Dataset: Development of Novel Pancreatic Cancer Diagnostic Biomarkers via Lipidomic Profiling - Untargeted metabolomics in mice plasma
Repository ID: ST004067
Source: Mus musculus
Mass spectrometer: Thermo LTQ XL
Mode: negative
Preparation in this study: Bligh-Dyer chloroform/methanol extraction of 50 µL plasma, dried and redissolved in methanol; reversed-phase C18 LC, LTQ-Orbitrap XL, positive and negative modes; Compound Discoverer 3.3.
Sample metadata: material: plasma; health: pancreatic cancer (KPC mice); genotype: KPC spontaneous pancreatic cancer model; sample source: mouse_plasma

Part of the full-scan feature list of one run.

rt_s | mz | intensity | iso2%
75 | 181.0 | 2.8e5 | -
75 | 316.9 | 2.2e5 | -
76 | 157.0 | 9.6e5 | -
76 | 238.9 | 4.8e5 | -
76 | 306.9 | 3.3e5 | -
76 | 105.0 | 2.9e5 | -
76 | 170.9 | 2.1e5 | -
78 | 147.0 | 6.7e5 | -
78 | 201.0 | 2.9e5 | -
78 | 149.0 | 2.2e5 | -
78 | 298.9 | 1.8e5 | -
79 | 410.2 | 2.9e5 | -
79 | 286.9 | 2.2e5 | -
79 | 288.9 | 2.0e5 | -
79 | 420.2 | 2.9e5 | -
79 | 218.9 | 1.6e5 | -
80 | 278.8 | 2.2e5 | -
80 | 92.9 | 2.2e5 | -
80 | 182.0 | 2.2e5 | -
80 | 276.9 | 1.7e5 | -
80 | 187.0 | 6.8e5 | -
81 | 249.1 | 3.9e6 | -
81 | 114.1 | 3.0e6 | -
81 | 172.0 | 3.9e5 | -
82 | 307.0 | 2.3e5 | -
82 | 223.1 | 4.0e5 | -
82 | 189.1 | 3.7e5 | -
83 | 268.8 | 4.3e5 | -
83 | 270.8 | 2.5e5 | -
84 | 160.8 | 1.3e6 | -
84 | 162.8 | 1.3e6 | -
84 | 152.9 | 2.8e5 | -
84 | 150.9 | 2.7e5 | -
84 | 266.8 | 2.6e5 | -
84 | 210.8 | 1.9e5 | -
84 | 164.8 | 4.3e5 | -
87 | 283.1 | 4.3e5 | -
87 | 148.0 | 2.1e5 | -
89 | 251.1 | 1.4e6 | -
89 | 217.1 | 9.0e5 | -
89 | 338.1 | 6.1e5 | -
89 | 173.1 | 5.3e5 | -
89 | 116.1 | 4.6e5 | -
89 | 203.1 | 2.5e5 | -
89 | 174.0 | 2.2e5 | -
89 | 309.0 | 2.0e5 | -
95 | 265.1 | 3.7e6 | -
95 | 231.1 | 1.6e6 | -
95 | 130.1 | 1.2e6 | -
95 | 299.1 | 1.2e6 | -
95 | 187.1 | 9.1e5 | -
95 | 164.1 | 7.1e5 | -
95 | 323.1 | 3.9e5 | -
95 | 188.0 | 3.9e5 | -
95 | 117.0 | 2.2e5 | -
95 | 221.1 | 3.1e5 | -
95 | 222.0 | 1.4e5 | -
102 | 410.2 | 1.3e6 | -
102 | 412.2 | 4.3e5 | -
102 | 150.9 | 1.5e5 | -
102 | 154.9 | 1.5e5 | -
102 | 152.9 | 1.5e5 | -
102 | 92.9 | 1.1e5 | -
104 | 420.2 | 6.7e5 | -
105 | 374.2 | 3.8e5 | -
110 | 158.9 | 5.9e4 | -
116 | 195.8 | 5.7e4 | -
117 | 197.8 | 7.6e4 | -
118 | 158.9 | 7.4e4 | -
122 | 293.2 | 2.1e5 | -
124 | 191.1 | 1.0e5 | -
131 | 390.2 | 2.7e5 | -
131 | 426.2 | 6.2e4 | -
135 | 235.9 | 1.1e5 | -
138 | 233.9 | 1.6e5 | -
144 | 166.9 | 4.1e4 | -
144 | 164.9 | 1.2e5 | -
149 | 219.8 | 2.5e5 | -
149 | 221.8 | 1.6e5 | -
154 | 205.0 | 3.6e4 | -
155 | 265.1 | 8.5e4 | -
159 | 233.1 | 1.2e5 | -
160 | 297.2 | 2.2e5 | -
160 | 170.9 | 3.4e4 | -
160 | 132.9 | 3.0e4 | -
162 | 105.0 | 4.7e4 | -
162 | 242.9 | 3.3e4 | -
166 | 309.2 | 3.2e4 | -
167 | 406.2 | 7.4e4 | -
170 | 239.2 | 6.0e4 | -
174 | 311.2 | 9.0e5 | 4
174 | 379.2 | 6.2e4 | -
174 | 215.0 | 5.8e4 | -
174 | 369.1 | 5.1e4 | -
175 | 175.0 | 1.7e5 | -
175 | 103.0 | 1.4e5 | -
175 | 363.2 | 5.0e4 | -
175 | 181.0 | 4.9e4 | -
175 | 228.2 | 4.7e4 | -
175 | 238.9 | 3.6e4 | -
179 | 249.0 | 3.9e4 | -
184 | 377.2 | 3.8e5 | -
184 | 242.2 | 3.0e5 | -
184 | 198.1 | 2.4e5 | -
186 | 293.2 | 2.1e5 | -
186 | 391.3 | 8.9e6 | 3
186 | 325.2 | 1.4e6 | -
186 | 427.3 | 1.0e6 | -
186 | 449.3 | 4.2e5 | -
186 | 459.3 | 3.6e5 | -
186 | 429.3 | 3.2e5 | -
186 | 240.2 | 2.9e5 | -
187 | 214.2 | 3.1e5 | -
189 | 169.0 | 1.9e5 | -
190 | 103.0 | 1.0e5 | -
192 | 241.2 | 6.7e4 | -
192 | 105.0 | 3.4e4 | -
194 | 250.1 | 3.4e5 | -
197 | 337.2 | 4.5e4 | -
198 | 397.2 | 4.9e4 | -
200 | 339.2 | 1.6e6 | 4
200 | 407.2 | 1.1e5 | -
201 | 313.1 | 1.1e5 | -
201 | 323.2 | 9.1e4 | -
201 | 249.0 | 6.0e4 | -
202 | 391.2 | 2.9e5 | -
202 | 256.2 | 2.2e5 | -
202 | 277.2 | 1.7e5 | -
202 | 297.2 | 1.5e5 | -
202 | 212.2 | 1.5e5 | -
202 | 181.0 | 6.1e4 | -
203 | 417.2 | 1.1e5 | -
204 | 659.3 | 1.3e5 | -
204 | 433.2 | 6.3e4 | -
206 | 635.3 | 1.9e5 | -
206 | 321.2 | 1.1e6 | -
206 | 611.3 | 1.4e5 | -
207 | 489.3 | 6.6e4 | -
209 | 485.3 | 1.3e5 | -
209 | 164.9 | 3.7e4 | -
209 | 243.2 | 4.4e4 | -
213 | 113.0 | 2.8e5 | -
213 | 512.3 | 1.2e5 | -
213 | 473.3 | 3.6e5 | -
213 | 586.3 | 6.9e4 | -
213 | 489.3 | 5.7e4 | -
214 | 588.5 | 1.8e5 | -
216 | 562.3 | 1.4e5 | -
216 | 587.3 | 1.5e5 | -
217 | 257.2 | 6.6e4 | -
218 | 405.2 | 1.1e5 | -
218 | 270.2 | 9.5e4 | -
218 | 226.2 | 5.4e4 | -
221 | 538.3 | 3.0e5 | -
221 | 613.3 | 9.5e4 | -
221 | 271.2 | 8.8e4 | -
222 | 215.0 | 7.4e4 | -
223 | 250.1 | 8.9e4 | -
223 | 327.2 | 1.6e5 | -
223 | 525.3 | 9.9e4 | -
224 | 565.3 | 4.5e5 | -
224 | 303.2 | 1.7e5 | -
224 | 501.3 | 1.1e5 | -
224 | 504.3 | 1.0e5 | -
225 | 279.2 | 1.7e5 | -
225 | 554.3 | 1.2e5 | -
226 | 476.3 | 3.5e5 | -
226 | 249.1 | 1.0e5 | -
227 | 405.2 | 1.4e5 | -
227 | 270.2 | 1.3e5 | -
228 | 612.3 | 5.7e5 | -
228 | 285.2 | 1.1e5 | -
229 | 588.3 | 1.1e6 | -
230 | 524.3 | 4.5e5 | -
231 | 500.3 | 5.8e5 | -
232 | 564.3 | 2.7e6 | 5
232 | 504.3 | 1.9e5 | -
232 | 279.2 | 1.5e5 | -
233 | 419.2 | 6.5e5 | -
233 | 476.3 | 5.5e5 | -
233 | 284.2 | 5.1e5 | -
233 | 240.2 | 2.8e5 | -
233 | 554.3 | 1.3e5 | -
234 | 615.3 | 1.7e5 | -
237 | 333.2 | 1.7e5 | -
237 | 379.2 | 9.9e4 | -
237 | 542.3 | 6.7e4 | -
238 | 452.3 | 1.0e5 | -
238 | 608.3 | 6.9e4 | -
238 | 257.2 | 5.9e4 | -
238 | 113.0 | 1.6e5 | -
238 | 327.3 | 5.9e4 | -
239 | 363.2 | 1.1e5 | -
241 | 590.3 | 1.9e5 | -
241 | 566.3 | 4.4e5 | -
241 | 319.2 | 8.6e4 | -
242 | 271.2 | 1.0e5 | -
243 | 335.2 | 4.1e5 | -
243 | 478.3 | 8.7e4 | -
244 | 540.3 | 4.1e6 | 5
